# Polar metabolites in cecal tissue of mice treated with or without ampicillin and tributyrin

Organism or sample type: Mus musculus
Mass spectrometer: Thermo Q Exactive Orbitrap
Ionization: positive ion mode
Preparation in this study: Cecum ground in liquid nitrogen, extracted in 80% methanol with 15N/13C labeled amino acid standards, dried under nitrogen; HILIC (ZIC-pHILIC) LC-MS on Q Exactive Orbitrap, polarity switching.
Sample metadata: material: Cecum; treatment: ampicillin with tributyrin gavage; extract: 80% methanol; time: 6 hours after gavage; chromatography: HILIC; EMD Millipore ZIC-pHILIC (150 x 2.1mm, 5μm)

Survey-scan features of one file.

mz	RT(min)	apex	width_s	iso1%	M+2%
601.519	2.02	4.6e6	20	44	-
766.560	2.02	4.2e6	9	43	-
621.310	2.05	2.2e7	12	36	8
638.336	2.05	2.1e7	12	39	8
577.519	2.05	2.0e7	18	41	9
680.480	2.05	4.9e6	12	42	10
666.530	2.05	4.1e6	12	44	-
670.467	2.05	3.1e6	11	48	-
670.309	2.05	2.3e6	12	38	-
650.536	2.05	2.3e6	12	-	-
704.582	2.05	2.1e6	12	48	-
680.582	2.05	2.0e6	12	58	-
698.496	2.05	1.9e6	11	64	-
653.282	2.05	1.4e6	12	-	-
844.644	2.05	1.3e6	12	68	28
678.566	2.05	1.2e6	12	55	-
758.221	2.05	1.1e6	12	58	50
391.284	2.07	2.0e6	12	28	-
654.331	2.08	7.5e7	12	38	9
637.305	2.08	4.4e7	12	35	8
531.274	2.08	1.6e7	12	38	9
663.453	2.08	1.1e7	12	51	14
548.300	2.08	7.9e6	12	39	8
668.546	2.08	6.4e6	12	50	25
634.540	2.08	6.2e6	12	47	-
636.556	2.08	5.8e6	11	43	-
633.508	2.08	5.1e6	11	44	15
617.514	2.08	4.7e6	12	46	24
615.498	2.08	4.5e6	12	47	-
642.531	2.08	4.3e6	11	47	10
662.571	2.08	3.8e6	11	42	12
599.286	2.08	3.5e6	9	35	-
714.604	2.08	3.3e6	11	38	-
631.493	2.08	3.3e6	11	46	-
652.551	2.08	3.0e6	12	47	-
610.540	2.08	3.0e6	11	42	-
607.493	2.08	3.0e6	11	42	-
591.498	2.08	2.5e6	12	44	-
613.482	2.08	2.1e6	12	49	-
589.482	2.08	2.1e6	12	40	-
447.287	2.08	1.8e6	20	-	-
674.462	2.08	1.7e6	11	46	-
651.537	2.08	1.6e6	16	-	-
684.537	2.08	1.6e6	9	41	-
449.303	2.08	1.6e6	7	-	-
538.519	2.08	1.5e6	7	-	-
520.509	2.08	1.5e6	7	36	-
629.478	2.08	1.4e6	11	33	-
660.555	2.08	1.4e6	12	39	-
682.525	2.08	1.4e6	9	42	-
706.598	2.08	1.4e6	12	48	-
608.524	2.08	1.4e6	11	43	-
640.515	2.08	1.1e6	12	63	-
632.525	2.08	1.1e6	12	-	-
685.577	2.08	1.1e6	28	-	-
608.473	2.08	1.1e6	12	40	-
696.526	2.08	1.0e6	14	45	35
605.477	2.08	1.0e6	12	-	-
338.342	2.10	2.8e6	7	24	-
226.180	2.10	1.9e6	9	17	-
590.426	2.11	9.1e6	12	34	6
634.452	2.11	8.4e6	12	37	8
546.400	2.11	7.9e6	14	31	7
678.478	2.11	7.2e6	12	37	-
722.505	2.11	5.9e6	16	42	-
686.573	2.11	5.0e6	23	41	13
458.420	2.11	1.6e6	12	30	-
638.571	2.11	1.5e6	9	41	-
532.384	2.11	1.4e6	12	38	-
652.499	2.11	1.2e6	14	-	-
740.556	2.11	1.1e6	30	59	-
708.489	2.11	1.1e6	14	-	-
658.541	2.11	1.0e6	12	56	-
393.286	2.13	2.2e7	14	22	3
376.259	2.13	3.7e6	14	23	3
355.284	2.13	2.3e6	14	25	2
502.374	2.14	6.1e6	12	27	-
593.275	2.14	6.0e6	9	39	-
458.347	2.14	4.1e6	12	27	-
767.538	2.14	2.0e6	28	-	-
854.577	2.14	1.7e6	18	-	-
450.379	2.14	1.4e6	9	-	-
576.410	2.14	1.3e6	14	36	-
620.436	2.14	1.3e6	14	41	-
752.516	2.14	1.1e6	12	50	-
415.211	2.16	3.0e7	12	27	4
432.238	2.16	1.9e7	12	24	4
390.321	2.16	3.2e6	12	23	3
119.085	2.16	3.2e6	12	-	-
373.295	2.16	2.0e6	12	23	-
281.138	2.16	1.6e6	12	18	-
135.080	2.16	1.2e6	10	9	-
422.347	2.16	1.2e6	12	25	-
835.603	2.17	1.1e7	19	-	-
794.604	2.17	9.3e6	21	45	-
792.589	2.17	6.6e6	19	49	-
790.573	2.17	3.8e6	16	50	-
774.541	2.17	2.9e6	12	46	-
818.605	2.17	2.8e6	18	50	-
820.619	2.17	1.6e6	18	52	-
858.598	2.17	1.4e6	16	56	-
453.167	2.17	1.3e6	7	-	-
797.588	2.17	1.2e6	28	-	-
816.590	2.17	1.2e6	16	-	-
822.636	2.17	1.0e6	18	-	-
353.269	2.19	1.5e6	14	22	-
766.534	2.20	4.7e6	27	-	-
790.537	2.20	1.3e6	18	44	-
832.584	2.22	9.1e6	19	53	-
796.619	2.22	2.9e6	21	45	-
776.556	2.22	1.9e6	18	-	-
860.614	2.22	1.6e6	16	51	-
778.573	2.22	1.2e6	21	-	-
810.599	2.25	8.1e7	21	51	20
834.599	2.25	2.1e7	21	-	-
836.614	2.25	1.1e7	21	46	-
750.542	2.25	6.0e6	25	48	-
830.568	2.25	5.1e6	19	58	-
772.619	2.25	2.4e6	27	53	12
862.630	2.25	1.6e6	18	-	-
782.568	2.28	1.5e8	25	47	-
784.583	2.28	1.1e8	23	47	-
808.583	2.28	5.5e7	21	49	-
806.568	2.28	4.7e7	21	54	-
766.573	2.28	8.8e6	23	52	-
768.588	2.28	8.7e6	21	51	-
770.604	2.28	6.1e6	25	50	-
748.527	2.28	5.3e6	25	47	-
838.630	2.28	5.1e6	23	54	24
764.558	2.28	2.9e6	18	-	-
752.557	2.28	2.9e6	32	56	-
796.583	2.28	2.2e6	28	-	-
778.537	2.28	2.0e6	21	61	-
769.555	2.28	1.9e6	27	-	-
792.552	2.28	1.6e6	30	-	-
822.599	2.28	1.5e6	18	56	-
794.567	2.28	1.4e6	45	64	-
765.525	2.28	1.2e6	21	-	-
786.599	2.31	1.1e8	25	47	20
780.553	2.31	2.9e7	23	50	-
744.589	2.31	1.0e7	27	44	-
772.584	2.31	6.4e6	25	46	-
724.527	2.31	5.0e6	28	57	-
804.553	2.31	3.4e6	23	49	-
718.573	2.31	2.2e6	23	-	-
758.568	2.34	2.8e8	25	45	-
760.583	2.34	1.6e8	25	44	12
756.553	2.34	3.4e7	23	44	-
742.573	2.34	6.2e6	25	51	-
746.604	2.34	4.8e6	30	-	-
745.556	2.34	3.9e6	25	-	-
754.538	2.34	3.8e6	25	43	-
768.552	2.34	3.7e6	28	-	-
764.521	2.34	2.1e6	27	-	-
774.597	2.34	2.1e6	27	47	-
765.561	2.34	1.5e6	19	-	-
730.537	2.37	1.2e7	23	46	-
732.553	2.40	4.3e7	23	45	16
744.553	2.40	7.5e6	25	-	-
747.608	2.40	2.2e6	28	25	-
743.541	2.40	1.4e6	21	-	-
228.196	2.43	2.5e6	18	14	-
706.537	2.43	2.8e6	23	46	13
704.522	2.43	2.2e6	20	46	-
740.521	2.43	1.9e6	25	45	-
718.537	2.43	1.8e6	21	-	-
716.558	2.43	1.3e6	25	-	-
702.541	2.43	1.0e6	21	-	-
716.522	2.46	1.5e6	25	46	-
330.264	2.49	1.2e6	13	18	-
295.227	2.49	1.0e6	23	20	-
564.358	2.49	2.1e6	13	27	-
719.577	2.49	1.2e6	23	-	-
608.385	2.52	1.4e6	14	31	-
193.143	2.55	1.4e6	11	10	-
476.306	2.55	4.2e6	14	24	4
520.332	2.55	3.0e6	14	-	-
836.544	2.55	1.8e6	20	50	-
432.280	2.58	1.1e6	13	20	-
388.254	2.61	1.7e6	13	17	3
811.664	2.61	1.9e6	23	49	-
812.545	2.61	1.2e6	20	-	-
788.546	2.61	1.0e6	20	46	-
650.439	2.64	3.6e6	18	36	11
344.228	2.67	2.9e6	11	17	2
729.590	2.67	2.5e6	20	43	-
731.605	2.70	2.5e6	32	50	-
300.202	2.73	5.8e6	11	13	2
272.131	2.73	3.8e6	11	14	4
283.175	2.73	1.8e6	11	14	-
276.139	2.73	1.0e6	11	11	4
703.574	2.73	3.9e7	18	45	11
701.558	2.73	6.3e6	18	39	-
689.558	2.73	1.3e6	16	40	10
441.202	2.76	4.7e6	11	27	7
675.543	2.76	1.6e6	16	45	12
594.376	2.76	1.1e6	11	30	-
622.408	2.76	1.1e6	14	39	-
239.149	2.79	4.8e7	7	11	1
256.175	2.79	2.8e7	7	10	1
192.159	2.79	2.5e7	9	10	-
452.373	2.79	2.2e6	9	33	-
454.389	2.79	1.6e6	9	33	-
598.431	2.79	1.3e6	9	40	-
721.585	2.79	1.1e6	18	43	-
608.465	2.79	1.1e6	23	33	-
426.358	2.81	7.4e6	9	30	-
428.374	2.81	4.1e6	9	27	4
448.342	2.82	8.0e6	9	31	-
446.326	2.82	2.0e6	9	39	-
552.402	2.82	1.8e6	12	52	-
580.433	2.82	1.8e6	14	42	-
450.358	2.82	1.8e6	9	36	-
570.357	2.82	1.3e6	11	28	-
464.282	2.82	1.2e6	9	-	-
578.418	2.82	1.1e6	9	-	-
195.123	2.84	8.1e7	9	9	1
400.342	2.84	1.1e7	9	25	3
212.149	2.84	9.7e6	9	9	-
424.342	2.84	4.8e6	11	28	-
568.340	2.85	5.9e6	9	33	-
546.356	2.85	3.5e6	9	29	-
548.371	2.85	2.2e6	9	25	-
538.386	2.85	2.2e6	9	26	-
550.386	2.85	1.8e6	11	36	-
168.123	2.87	9.3e6	9	6	-
372.311	2.87	4.9e6	7	25	3
114.091	2.87	3.9e6	9	5	-
89.060	2.87	3.5e6	9	4	-
133.086	2.87	2.2e6	9	5	-
398.327	2.87	1.9e6	9	26	-
370.295	2.87	1.7e6	9	29	-
130.086	2.87	1.5e6	11	5	-
344.280	2.87	1.5e6	9	23	-
396.311	2.87	1.0e6	7	27	-
496.340	2.88	5.3e8	9	27	4
524.371	2.88	2.3e8	11	29	6
520.340	2.88	7.5e7	9	28	-
522.356	2.88	5.5e7	9	29	-
502.292	2.88	2.5e7	9	27	-
533.325	2.88	1.9e7	9	28	5
480.308	2.88	1.7e7	9	27	-
482.324	2.88	1.4e7	9	27	3
544.340	2.88	1.3e7	9	29	-
480.278	2.88	1.0e7	9	28	-
510.355	2.88	9.8e6	11	33	6
526.293	2.88	9.7e6	9	26	-
516.299	2.88	9.4e6	9	29	-
494.324	2.88	8.9e6	9	28	-
478.293	2.88	7.2e6	9	22	-
454.293	2.88	7.1e6	9	23	-
482.360	2.88	6.0e6	9	30	-
498.288	2.88	5.8e6	9	26	-
500.277	2.88	5.3e6	9	28	-
468.309	2.88	5.2e6	9	23	-
466.329	2.88	4.9e6	9	29	-
438.298	2.88	4.2e6	7	34	-
480.344	2.88	4.0e6	11	26	-
464.314	2.88	3.5e6	9	26	-
508.376	2.88	2.7e6	9	33	-
512.335	2.88	2.7e6	9	35	-
540.366	2.88	2.5e6	9	27	-
542.324	2.88	2.3e6	9	34	-
530.324	2.88	2.2e6	11	27	-
518.323	2.88	2.0e6	9	26	-
528.310	2.88	2.0e6	12	37	-
452.277	2.88	1.6e6	9	-	-
510.393	2.88	1.3e6	9	31	-
151.097	2.90	3.3e7	9	6	1
350.117	2.90	2.4e6	9	17	4
462.267	2.91	3.0e6	9	30	-
563.265	2.91	2.7e6	9	35	-
556.297	2.91	2.5e6	9	27	-
526.314	2.91	1.6e6	9	30	-
797.467	2.91	1.1e6	7	52	-
260.186	2.93	1.4e6	9	14	-
397.415	2.96	1.1e6	13	25	3
813.682	2.97	1.1e6	43	56	-
171.113	3.02	1.6e6	25	8	-
104.070	3.05	2.6e6	38	4	-
212.095	3.05	2.1e6	29	7	5
88.076	3.14	1.4e6	109	-	-
123.055	3.29	3.9e7	65	7	-
118.086	3.29	2.0e6	104	6	-
167.093	3.45	1.6e6	71	7	-
271.060	3.63	4.0e6	18	15	-
86.096	3.63	1.4e6	221	-	-
134.081	3.93	1.1e6	80	6	-
627.534	4.12	1.9e6	35	45	-
272.131	4.14	1.5e6	22	15	4
599.503	4.21	1.2e6	33	-	-
255.065	4.26	5.6e6	18	16	2
575.503	4.36	1.2e6	35	41	-
836.542	4.45	2.2e6	35	54	-
812.543	4.45	1.4e6	35	-	-
400.342	4.75	3.5e6	13	26	3
104.107	4.75	1.6e6	124	5	-
424.342	4.75	1.2e6	13	25	-
568.339	4.75	1.8e6	13	31	-
598.431	4.75	1.3e6	14	36	8
464.283	4.75	1.2e6	13	24	-
524.371	4.78	8.5e7	12	29	5
544.339	4.78	4.7e6	12	35	-
546.356	4.78	1.3e6	13	30	-
236.095	4.81	2.2e6	7	10	4
372.311	4.81	2.1e6	9	24	3
520.339	4.81	3.7e7	11	28	-
522.355	4.81	2.4e7	12	30	-
510.355	4.81	4.7e6	11	26	4
480.344	4.81	1.6e6	11	33	-
518.322	4.81	1.2e6	9	35	-
508.376	4.81	1.1e6	9	39	-
123.055	4.84	4.3e7	9	7	-
350.117	4.84	4.7e6	9	17	4
218.085	4.84	2.3e6	9	8	4
69.045	4.84	1.3e6	9	-	-
496.339	4.84	2.7e8	9	28	5
502.292	4.84	2.4e7	9	27	2
480.308	4.84	1.8e7	9	24	-
526.292	4.84	8.7e6	9	28	-
466.329	4.84	5.1e6	11	25	-
500.276	4.84	5.0e6	9	30	-
494.324	4.84	5.0e6	11	26	-
438.298	4.84	4.8e6	7	37	-
464.313	4.84	3.8e6	9	29	-
468.308	4.84	3.6e6	9	30	-
482.360	4.84	3.5e6	9	32	6
530.324	4.84	1.9e6	9	27	-
638.346	4.84	1.7e6	7	41	-
528.310	4.84	1.6e6	9	27	-
241.204	4.87	2.2e6	16	35	-
533.325	4.87	1.8e7	11	31	4
480.278	4.87	1.2e7	12	30	-
482.324	4.87	1.2e7	9	26	4
454.292	4.87	9.2e6	7	22	4
516.299	4.87	7.9e6	11	-	-
478.293	4.87	7.1e6	9	26	-
498.288	4.87	6.9e6	12	28	-
512.335	4.87	2.1e6	9	28	-
540.366	4.87	1.9e6	9	32	-
440.314	4.87	1.5e6	9	29	-
452.277	4.87	1.4e6	11	30	-
515.315	4.87	1.3e6	11	30	-
666.433	4.87	1.2e6	9	33	-
153.066	4.90	2.3e6	14	9	-
836.543	4.90	1.6e6	14	-	-
788.543	4.90	1.2e6	14	51	-
298.097	4.93	6.5e6	11	12	4
192.069	4.93	1.7e6	11	7	5
563.265	4.93	4.1e6	16	40	9
790.558	4.93	1.8e6	16	52	12
250.128	4.96	1.6e6	11	10	-
204.087	4.96	1.0e6	11	8	-
134.081	5.11	1.9e6	16	5	-
150.112	5.29	4.9e6	22	6	-
351.017	5.53	2.3e6	11	16	5
250.093	5.53	1.0e6	20	11	-
350.116	5.56	3.3e6	20	17	4
480.277	5.78	1.2e7	23	28	4
533.325	5.81	2.5e7	20	30	4
516.298	5.81	1.3e7	20	29	4
498.288	5.81	7.1e6	20	29	4
462.267	5.81	6.5e6	20	31	3
335.022	5.84	2.0e6	14	16	4
196.076	5.84	1.3e6	20	5	4
192.069	5.87	5.6e6	20	7	5
218.084	5.93	1.4e6	36	-	-
122.027	5.99	2.3e6	29	-	-
113.034	5.99	1.5e6	16	4	-
241.203	6.14	4.2e6	16	32	-
260.185	6.14	1.7e6	16	14	-
150.112	6.20	7.8e7	9	7	1
797.467	6.33	1.6e6	31	47	15
239.139	6.57	1.2e6	141	-	-
532.294	6.57	1.8e6	41	30	-
246.170	6.66	7.8e6	20	13	-
528.310	6.67	1.4e6	26	29	2
151.061	6.75	2.0e6	17	6	1
283.104	6.75	1.2e6	17	12	-
230.102	6.78	1.2e6	35	11	-
761.302	6.79	1.3e6	22	45	13
160.133	6.88	2.0e6	21	7	-
188.128	6.91	1.1e6	41	9	-
170.117	6.94	1.7e6	41	-	-
556.297	6.95	2.4e6	58	30	6
115.086	6.97	1.8e6	15	5	-
312.130	7.03	1.4e6	15	13	-
148.043	7.07	1.3e6	19	-	-
136.062	7.19	1.3e7	19	5	-
479.192	7.23	1.2e6	19	19	3
268.104	7.25	1.1e8	19	11	1
232.154	7.25	1.3e7	17	12	1
269.101	7.25	1.4e6	19	-	-
88.076	7.28	2.9e6	64	-	-
210.133	7.28	1.5e6	19	8	-
489.212	7.29	4.5e6	28	21	3
121.039	7.38	1.1e6	20	6	-
227.125	7.41	1.2e7	13	8	-
139.050	7.41	3.5e6	20	7	-
114.066	7.44	1.8e8	19	4	-
